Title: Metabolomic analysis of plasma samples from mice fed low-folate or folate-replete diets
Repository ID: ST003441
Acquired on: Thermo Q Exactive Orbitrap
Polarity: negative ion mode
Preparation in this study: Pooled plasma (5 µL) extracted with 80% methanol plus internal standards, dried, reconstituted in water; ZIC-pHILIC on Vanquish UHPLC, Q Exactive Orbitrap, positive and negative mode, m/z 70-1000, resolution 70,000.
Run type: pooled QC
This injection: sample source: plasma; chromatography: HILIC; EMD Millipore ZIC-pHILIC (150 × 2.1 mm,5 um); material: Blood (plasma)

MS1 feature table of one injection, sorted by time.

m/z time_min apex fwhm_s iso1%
223.135 9.54 2.8e4 85 -
149.097 9.54 2.6e4 6 -
150.002 9.54 2.4e4 23 -
181.998 9.54 2.3e4 8 -
273.008 9.56 1.4e5 17 -
305.012 9.56 6.0e4 15 -
216.811 9.56 5.8e4 14 -
153.028 9.56 5.0e4 15 -
267.073 9.56 4.5e4 19 -
217.812 9.56 3.2e4 9 -
247.983 9.56 3.1e4 13 -
241.978 9.56 3.0e4 12 -
416.962 9.56 2.7e4 7 -
453.928 9.58 1.9e5 19 25
212.835 9.58 1.6e5 116 -
313.052 9.58 9.2e4 15 -
405.919 9.58 5.7e4 14 -
319.955 9.58 5.0e4 11 -
172.831 9.58 4.7e4 11 -
215.812 9.58 3.6e4 12 -
435.918 9.58 3.3e4 21 -
221.119 9.58 3.3e4 53 -
353.045 9.58 3.1e4 10 -
136.041 9.58 2.6e4 29 -
193.021 9.58 2.3e4 6 -
145.051 9.60 8.7e4 14 -
269.965 9.60 7.1e4 15 -
168.837 9.60 5.8e4 12 -
301.060 9.60 4.0e4 24 -
229.972 9.60 3.9e4 15 -
483.896 9.60 3.2e4 21 -
154.088 9.60 2.7e4 79 -
220.808 9.62 7.5e4 14 -
94.978 9.62 3.4e4 32 -
285.939 9.62 2.8e4 12 -
235.122 9.62 2.3e4 20 -
222.044 9.64 5.6e4 11 -
99.045 9.64 4.6e4 59 -
298.990 9.64 4.4e4 18 -
218.807 9.64 4.4e4 14 -
202.120 9.64 4.1e4 15 -
219.809 9.64 3.8e4 11 -
335.937 9.64 3.6e4 6 -
268.902 9.64 3.5e4 28 -
265.020 9.64 3.1e4 11 -
195.906 9.64 2.8e4 93 -
205.053 9.64 2.8e4 8 -
286.913 9.66 2.3e5 24 -
218.812 9.66 7.0e4 14 -
287.912 9.66 4.2e4 21 -
144.067 9.66 3.5e4 15 -
324.095 9.68 1.4e5 13 -
225.100 9.68 9.4e4 11 -
197.958 9.68 5.5e4 88 -
364.890 9.68 4.9e4 20 -
176.045 9.68 3.8e4 42 -
261.073 9.68 3.5e4 11 -
239.066 9.70 5.2e4 8 -
244.906 9.70 3.8e4 12 -
217.084 9.72 2.2e5 12 -
251.032 9.72 1.5e5 12 -
288.909 9.72 1.0e5 24 -
86.025 9.72 4.4e4 29 -
243.063 9.72 3.5e4 10 -
199.073 9.72 3.4e4 18 -
161.057 9.72 3.2e4 14 -
398.874 9.72 2.2e4 12 -
272.087 9.74 1.1e5 10 -
204.052 9.74 3.8e4 12 -
166.062 9.74 2.4e4 13 -
78.967 9.74 2.2e4 16 -
284.099 9.76 2.4e5 11 13
380.863 9.76 2.9e4 17 -
247.956 9.76 2.8e4 11 -
258.071 9.76 2.8e4 8 -
184.008 9.76 2.7e4 10 -
254.104 9.76 2.7e4 70 -
371.869 9.76 2.2e4 10 -
144.028 9.78 9.8e4 11 -
896.910 9.78 8.4e4 18 112
265.084 9.78 6.9e4 12 -
175.062 9.78 6.1e4 86 -
315.124 9.78 3.7e4 10 -
253.042 9.78 3.1e4 5 -
255.040 9.78 2.9e4 11 -
329.031 9.78 2.9e4 10 -
126.019 9.78 2.7e4 23 -
898.413 9.78 2.5e4 14 -
166.018 9.80 2.5e5 13 9
235.067 9.80 2.2e5 10 -
74.025 9.80 1.7e5 12 -
279.000 9.80 9.1e4 8 -
231.982 9.80 7.0e4 11 -
166.010 9.80 5.1e4 12 -
359.986 9.80 5.1e4 11 -
308.043 9.80 4.3e4 8 -
288.106 9.80 4.3e4 11 -
293.080 9.80 3.8e4 13 -
275.024 9.80 3.7e4 20 -
77.029 9.80 3.6e4 11 -
145.992 9.80 3.6e4 11 -
193.036 9.80 3.4e4 31 -
144.016 9.80 3.2e4 13 -
299.983 9.80 2.6e4 7 -
172.143 9.80 2.5e4 37 -
315.061 9.80 2.5e4 6 -
199.986 9.80 2.4e4 7 -
159.993 9.80 2.4e4 10 -
355.979 9.82 2.5e5 11 18
203.835 9.82 1.9e5 143 -
282.008 9.82 1.9e5 11 -
337.968 9.82 1.5e5 10 17
279.998 9.82 6.2e4 11 -
182.013 9.82 6.0e4 11 -
164.003 9.82 3.4e4 7 -
213.077 9.82 3.4e4 101 -
281.087 9.82 3.4e4 11 -
446.152 9.82 3.2e4 10 -
243.072 9.82 3.0e4 6 -
185.046 9.82 2.8e4 71 -
72.009 9.82 2.7e4 10 -
236.031 9.82 2.6e4 11 -
148.062 9.82 2.2e4 8 -
340.068 9.84 9.6e4 14 21
382.101 9.84 6.2e4 11 -
167.108 9.84 4.3e4 91 -
337.079 9.84 3.4e4 17 -
164.036 9.84 2.5e4 23 -
194.906 9.86 1.7e5 172 -
235.954 9.86 3.9e4 73 -
309.081 9.86 2.8e4 35 -
301.114 9.88 1.4e5 11 16
320.012 9.88 8.5e4 9 -
189.041 9.88 5.3e4 49 -
214.035 9.88 5.1e4 12 -
203.057 9.88 3.8e4 86 -
305.121 9.88 3.5e4 8 -
242.997 9.88 3.3e4 26 -
273.071 9.88 2.9e4 7 -
327.110 9.88 2.3e4 8 -
397.990 9.90 1.6e5 12 18
208.021 9.90 8.7e4 12 -
315.082 9.90 4.6e4 7 -
184.002 9.90 4.2e4 8 -
273.993 9.90 4.1e4 9 -
129.033 9.90 3.7e4 8 -
187.098 9.90 3.1e4 100 -
207.051 9.90 3.1e4 15 -
343.078 9.90 3.0e4 7 -
280.006 9.90 2.9e4 14 -
133.046 9.90 2.7e4 9 -
144.046 9.90 2.4e4 65 -
151.057 9.92 1.7e5 9 -
102.056 9.92 1.5e5 13 -
266.068 9.92 4.4e4 12 -
131.078 9.92 3.3e4 9 -
299.104 9.92 2.8e4 6 -
342.028 9.92 2.5e4 12 -
172.001 9.92 2.4e4 70 -
194.119 9.92 2.4e4 12 -
147.043 9.94 2.2e5 11 -
247.094 9.94 2.0e5 11 -
306.077 9.94 1.6e5 49 -
343.124 9.94 1.4e5 8 -
404.003 9.94 1.1e5 12 -
365.106 9.94 7.8e4 9 -
349.138 9.94 7.8e4 9 -
107.067 9.94 7.5e4 9 -
371.120 9.94 6.7e4 9 -
363.133 9.94 5.9e4 13 -
321.086 9.94 5.9e4 13 -
321.096 9.94 5.7e4 8 -
326.026 9.94 5.0e4 9 -
356.040 9.94 3.9e4 9 -
181.062 9.94 2.9e4 12 -
379.979 9.94 2.8e4 7 -
151.063 9.94 2.7e4 7 -
349.185 9.96 2.2e5 8 11
426.032 9.96 1.3e5 12 21
393.149 9.96 8.3e4 8 -
212.045 9.96 7.3e4 12 -
177.041 9.96 6.9e4 66 -
252.037 9.96 4.4e4 11 -
185.057 9.96 4.2e4 12 -
214.069 9.96 4.0e4 9 -
132.080 9.96 3.8e4 11 -
415.131 9.96 3.4e4 8 -
385.115 9.96 3.3e4 11 -
178.060 9.96 3.3e4 9 -
456.000 9.96 3.2e4 12 -
318.010 9.96 3.2e4 13 -
342.140 9.96 2.7e4 12 -
354.153 9.96 2.6e4 12 -
533.976 9.96 2.3e4 9 -
125.061 9.96 2.2e4 24 -
236.063 9.98 2.3e5 13 -
385.177 9.98 1.0e5 13 37
408.022 9.98 8.0e4 12 -
254.061 9.98 5.3e4 11 -
157.062 9.98 5.1e4 11 -
